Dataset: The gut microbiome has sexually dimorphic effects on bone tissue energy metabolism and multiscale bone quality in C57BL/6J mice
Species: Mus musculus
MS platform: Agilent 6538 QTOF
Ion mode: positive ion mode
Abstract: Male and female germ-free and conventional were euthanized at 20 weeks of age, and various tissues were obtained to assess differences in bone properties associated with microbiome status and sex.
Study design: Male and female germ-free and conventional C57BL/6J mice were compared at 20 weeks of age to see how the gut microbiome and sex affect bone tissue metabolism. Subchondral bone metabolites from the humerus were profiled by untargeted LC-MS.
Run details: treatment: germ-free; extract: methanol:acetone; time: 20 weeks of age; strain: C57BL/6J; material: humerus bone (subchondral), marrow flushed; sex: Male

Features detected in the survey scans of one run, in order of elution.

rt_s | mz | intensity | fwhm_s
1157 | 137.000 | 6.7e3 | 41
1157 | 110.941 | 5.5e3 | 147
1157 | 134.988 | 1.6e3 | 26
1158 | 208.911 | 2.1e3 | 11
1160 | 301.134 | 2.1e3 | 42
1160 | 176.986 | 1.3e3 | 12
1160 | 128.069 | 1.2e3 | 20
1161 | 226.906 | 1.5e3 | 14
1161 | 105.008 | 1.5e3 | 31
1161 | 215.088 | 1.1e3 | 8
1162 | 108.961 | 3.1e3 | 8
1162 | 110.974 | 2.3e3 | 25
1162 | 1543.936 | 1.2e3 | 30
1164 | 161.981 | 2.1e3 | 11
1164 | 266.954 | 1.6e3 | 49
1164 | 231.905 | 1.3e3 | 40
1164 | 121.968 | 1.3e3 | 14
1165 | 126.965 | 2.9e3 | 68
1165 | 116.992 | 2.9e3 | 148
1165 | 160.982 | 2.0e3 | 56
1165 | 128.960 | 1.8e3 | 14
1165 | 142.958 | 1.6e3 | 15
1167 | 150.929 | 1.6e3 | 12
1167 | 295.188 | 1.4e3 | 22
1168 | 193.991 | 1.8e3 | 33
1168 | 143.995 | 1.7e3 | 30
1168 | 245.095 | 1.7e3 | 18
1168 | 172.861 | 1.5e3 | 16
1169 | 110.945 | 4.2e3 | 10
1169 | 158.959 | 2.1e3 | 63
1169 | 243.936 | 1.4e3 | 11
1171 | 146.077 | 1.6e3 | 12
1172 | 136.057 | 3.4e3 | 296
1172 | 239.158 | 1.2e3 | 20
1172 | 116.947 | 1.1e3 | 10
1173 | 102.937 | 3.6e3 | 147
1173 | 148.906 | 1.7e3 | 23
1173 | 198.909 | 1.6e3 | 35
1173 | 145.925 | 1.4e3 | 11
1175 | 161.977 | 1.6e3 | 10
1175 | 209.978 | 1.0e3 | 8
1176 | 106.062 | 1.5e3 | 26
1176 | 133.908 | 1.4e3 | 12
1176 | 224.909 | 1.1e3 | 15
1177 | 113.939 | 1.4e3 | 16
1177 | 111.011 | 1.3e3 | 11
1179 | 130.922 | 3.7e3 | 170
1179 | 156.957 | 1.8e3 | 49
1179 | 105.940 | 1.4e3 | 11
1180 | 1559.909 | 1.7e3 | 319
1180 | 110.970 | 1.7e3 | 18
1180 | 297.164 | 1.4e3 | 31
1182 | 158.946 | 2.2e3 | 117
1182 | 112.976 | 2.1e3 | 14
1182 | 174.148 | 2.0e3 | 18
1182 | 132.936 | 1.9e3 | 65
1182 | 140.981 | 1.6e3 | 22
1182 | 215.119 | 1.2e3 | 22
1183 | 381.291 | 1.6e3 | 30
1183 | 125.960 | 1.3e3 | 11
1183 | 250.174 | 1.2e3 | 18
1183 | 220.860 | 1.1e3 | 11
1184 | 136.996 | 5.5e3 | 14
1184 | 353.263 | 3.4e3 | 240
1184 | 285.276 | 2.8e3 | 109
1184 | 425.210 | 1.8e3 | 16
1186 | 1259.933 | 1.9e3 | 277
1186 | 161.981 | 1.7e3 | 11
1186 | 226.901 | 1.6e3 | 19
1187 | 208.906 | 1.5e3 | 30
1187 | 239.234 | 1.4e3 | 12
1187 | 130.962 | 1.1e3 | 15
1187 | 209.978 | 9.0e2 | 8
1188 | 147.087 | 1.8e3 | 14
1188 | 269.129 | 1.2e3 | 5
1190 | 115.975 | 3.0e3 | 50
1190 | 176.986 | 1.8e3 | 50
1190 | 145.925 | 1.2e3 | 8
1191 | 1221.978 | 2.4e3 | 312
1191 | 138.097 | 2.3e3 | 8
1192 | 142.958 | 1.5e3 | 14
1194 | 193.928 | 2.6e3 | 8
1194 | 110.974 | 1.9e3 | 7
1195 | 162.903 | 1.1e3 | 14
1195 | 130.155 | 1.1e3 | 14
1197 | 176.926 | 4.5e3 | 146
1197 | 294.896 | 2.0e3 | 26
1197 | 301.140 | 1.9e3 | 12
1197 | 143.995 | 1.7e3 | 65
1197 | 114.985 | 9.1e2 | 14
1198 | 136.996 | 5.5e3 | 8
1198 | 114.951 | 3.1e3 | 11
1198 | 140.915 | 1.5e3 | 11
1199 | 134.940 | 3.3e3 | 114
1199 | 158.976 | 3.0e3 | 14
1199 | 126.961 | 1.9e3 | 20
1201 | 161.981 | 1.9e3 | 10
1201 | 100.074 | 1.9e3 | 33
1201 | 121.968 | 1.4e3 | 16
1202 | 137.000 | 5.9e3 | 22
1202 | 150.933 | 1.4e3 | 10
1202 | 124.986 | 1.1e3 | 5
1203 | 413.261 | 3.2e3 | 143
1203 | 191.938 | 1.7e3 | 59
1205 | 208.906 | 1.7e3 | 20
1206 | 130.982 | 2.7e3 | 180
1206 | 174.148 | 2.0e3 | 11
1206 | 110.067 | 1.5e3 | 53
1206 | 277.210 | 1.4e3 | 8
1207 | 114.955 | 4.6e3 | 60
1207 | 110.056 | 1.7e3 | 11
1209 | 110.974 | 1.9e3 | 18
1209 | 120.952 | 1.4e3 | 19
1209 | 116.958 | 1.2e3 | 15
1210 | 153.000 | 1.4e3 | 15
1212 | 158.972 | 3.3e3 | 45
1212 | 111.943 | 2.2e3 | 33
1213 | 215.119 | 1.8e3 | 25
1213 | 105.940 | 1.5e3 | 16
1213 | 109.099 | 1.4e3 | 19
1214 | 295.188 | 1.2e3 | 14
1216 | 138.961 | 1.9e3 | 109
1216 | 243.936 | 1.8e3 | 23
1216 | 161.981 | 1.7e3 | 12
1216 | 239.234 | 1.4e3 | 20
1216 | 149.021 | 1.0e3 | 22
1218 | 126.957 | 2.2e3 | 22
1220 | 137.000 | 4.9e3 | 11
1220 | 117.931 | 4.2e3 | 86
1220 | 158.959 | 1.9e3 | 19
1220 | 142.958 | 1.6e3 | 16
1220 | 130.962 | 1.6e3 | 25
1220 | 215.083 | 1.2e3 | 11
1221 | 123.077 | 2.0e3 | 12
1221 | 369.345 | 1.2e3 | 19
1222 | 126.965 | 1.8e3 | 25
1224 | 126.124 | 1.8e3 | 33
1225 | 100.928 | 7.1e3 | 64
1225 | 149.901 | 1.5e3 | 14
1226 | 297.164 | 1.8e3 | 60
1226 | 123.027 | 1.4e3 | 10
1228 | 111.940 | 2.3e3 | 11
1228 | 134.988 | 1.8e3 | 68
1229 | 193.928 | 2.7e3 | 71
1229 | 109.099 | 1.9e3 | 22
1229 | 305.239 | 1.8e3 | 131
1229 | 146.077 | 1.7e3 | 10
1229 | 148.906 | 1.7e3 | 40
1231 | 136.996 | 5.4e3 | 65
1231 | 266.954 | 1.3e3 | 14
1231 | 425.210 | 1.3e3 | 31
1232 | 245.095 | 1.5e3 | 59
1232 | 215.119 | 1.3e3 | 7
1232 | 172.856 | 1.2e3 | 22
1233 | 150.929 | 1.7e3 | 40
1233 | 173.076 | 1.4e3 | 10
1235 | 110.945 | 3.6e3 | 7
1235 | 226.901 | 1.6e3 | 33
1235 | 123.077 | 1.3e3 | 8
1236 | 113.939 | 1.3e3 | 14
1237 | 230.884 | 3.7e3 | 42
1237 | 195.909 | 3.3e3 | 80
1237 | 110.056 | 1.6e3 | 18
1237 | 294.896 | 1.5e3 | 22
1237 | 144.990 | 1.3e3 | 18
1239 | 164.925 | 1.1e3 | 12
1239 | 114.088 | 1.1e3 | 8
1240 | 137.000 | 4.7e3 | 19
1240 | 110.067 | 1.8e3 | 16
1243 | 285.276 | 2.4e3 | 26
1243 | 111.943 | 2.0e3 | 52
1243 | 301.134 | 1.7e3 | 31
1243 | 220.927 | 1.4e3 | 10
1244 | 133.908 | 1.4e3 | 22
1244 | 215.124 | 1.3e3 | 12
1244 | 145.925 | 1.1e3 | 15
1246 | 240.953 | 1.9e3 | 71
1246 | 201.883 | 1.5e3 | 83
1246 | 156.957 | 1.2e3 | 16
1246 | 319.219 | 1.2e3 | 14
1247 | 126.965 | 2.3e3 | 44
1247 | 158.959 | 1.9e3 | 22
1248 | 301.140 | 1.8e3 | 12
1248 | 142.945 | 1.6e3 | 15
1248 | 160.982 | 1.5e3 | 48
1248 | 105.940 | 1.4e3 | 22
1248 | 239.234 | 1.3e3 | 15
1248 | 369.345 | 1.2e3 | 16
1248 | 156.961 | 9.9e2 | 11
1250 | 126.997 | 1.6e3 | 23
1250 | 441.294 | 1.1e3 | 14
1251 | 135.001 | 1.3e3 | 23
1252 | 146.077 | 1.2e3 | 8
1252 | 144.990 | 1.2e3 | 12
1252 | 291.187 | 9.8e2 | 11
1254 | 215.119 | 2.0e3 | 14
1254 | 149.042 | 2.0e3 | 178
1254 | 134.988 | 1.7e3 | 34
1254 | 231.905 | 1.2e3 | 15
1254 | 269.129 | 8.9e2 | 10
